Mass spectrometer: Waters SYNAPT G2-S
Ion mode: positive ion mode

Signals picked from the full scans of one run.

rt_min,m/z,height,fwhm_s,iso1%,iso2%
12.93,515.287,3.3e2,25,-,-
12.93,353.206,3.1e2,33,-,-
12.93,757.317,3.1e2,28,-,-
12.93,352.104,3.0e2,41,-,-
12.93,401.141,2.7e2,33,-,-
12.93,334.097,2.6e2,92,-,-
12.99,175.133,6.6e2,79,-,-
12.99,149.083,6.3e2,128,-,-
12.99,165.102,5.5e2,63,-,-
12.99,245.137,5.4e2,51,-,-
12.99,471.262,5.0e2,23,-,-
12.99,537.299,4.3e2,20,-,-
12.99,343.173,3.9e2,56,-,-
12.99,603.340,3.4e2,23,-,-
12.99,350.253,3.2e2,16,-,-
13.07,111.092,1.1e3,227,-,-
13.07,152.118,9.0e2,64,-,-
13.07,289.067,7.3e2,76,-,-
13.07,166.109,6.2e2,63,-,-
13.07,187.095,5.5e2,159,-,-
13.07,483.180,5.4e2,16,-,-
13.07,191.129,5.1e2,48,-,-
13.07,127.087,5.0e2,61,-,-
13.07,467.203,4.9e2,16,-,-
13.07,114.092,4.9e2,51,-,-
13.07,400.218,4.9e2,48,-,-
13.07,179.129,3.9e2,51,-,-
13.07,845.693,3.7e2,36,-,-
13.07,550.630,2.4e2,68,-,-
13.07,202.135,2.4e2,36,-,-
13.12,109.076,1.0e3,104,-,-
13.12,139.098,5.7e2,91,-,-
13.12,149.108,5.2e2,99,-,-
13.12,285.205,4.2e2,72,-,-
13.12,161.108,4.2e2,68,-,-
13.12,190.134,4.2e2,32,-,-
13.12,205.109,3.2e2,40,-,-
13.20,146.981,2.3e3,24,-,-
13.20,375.214,2.2e3,236,-,-
13.20,107.061,9.1e2,25,-,-
